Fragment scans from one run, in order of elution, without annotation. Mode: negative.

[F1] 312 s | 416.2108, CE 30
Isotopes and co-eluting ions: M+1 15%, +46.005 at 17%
88.038 5
132.034 11
144.075 36
372.183 100
372.204 38
386.204 53

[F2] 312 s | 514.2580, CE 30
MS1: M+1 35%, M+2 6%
145.063 1
214.158 1
242.189 1
243.177 2
253.089 4
260.087 6
272.135 5
272.152 1
329.169 2
386.204 2
479.244 1
496.242 1
497.263 3
512.623 2
514.260 100

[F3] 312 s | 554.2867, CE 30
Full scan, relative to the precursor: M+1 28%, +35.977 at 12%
114.022 24
130.061 88
300.150 77
439.251 46
439.270 23
510.295 100

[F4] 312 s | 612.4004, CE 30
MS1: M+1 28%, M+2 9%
299.208 4
612.406 100

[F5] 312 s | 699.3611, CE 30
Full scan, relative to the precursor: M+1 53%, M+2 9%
655.330 3
655.362 6
669.365 5
699.363 100

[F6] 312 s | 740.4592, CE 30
740.398 5
740.462 100
740.495 5

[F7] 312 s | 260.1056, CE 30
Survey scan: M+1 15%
145.094 49
159.018 34
218.097 100

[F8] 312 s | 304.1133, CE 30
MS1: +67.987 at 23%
59.015 17
98.993 43
99.008 14
142.981 100
146.075 18
158.093 9
170.091 19

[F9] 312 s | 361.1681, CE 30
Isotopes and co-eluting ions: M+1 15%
59.014 18
104.037 8
169.099 65
243.148 24
301.145 100
317.131 14
331.171 70
361.170 15

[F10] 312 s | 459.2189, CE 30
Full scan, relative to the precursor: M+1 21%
429.199 43
429.218 43
459.218 100

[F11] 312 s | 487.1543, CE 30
152.993 14
171.001 6
171.098 10
171.108 6
198.951 12
241.006 17
273.126 7
307.090 12
443.206 33
443.225 44
457.220 14
457.237 40
457.254 33
487.153 100

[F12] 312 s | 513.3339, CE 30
242.191 4
323.249 2
469.249 7
495.239 2
513.332 100

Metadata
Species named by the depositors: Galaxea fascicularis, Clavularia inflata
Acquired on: ABI Sciex 6600 TripleTOF
Study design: Two symbiotic corals, the stony coral Galaxea fascicularis and the soft coral Clavularia inflata, were exposed to acute heat stress (33 °C for 72 h) or kept at 27 °C. Whole holobiont metabolomes were compared to identify lineage-specific thermal responses.
Time: 72 h
Treatment: heat stress (33 °C)
Method: HILIC, negative mode
Material: whole coral holobiont
Sample: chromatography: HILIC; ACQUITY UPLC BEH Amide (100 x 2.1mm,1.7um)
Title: Lineage-Specific Thermal Tolerance Mechanisms in Stony and Soft Corals: Insights from Photophysiology and Metabolomics
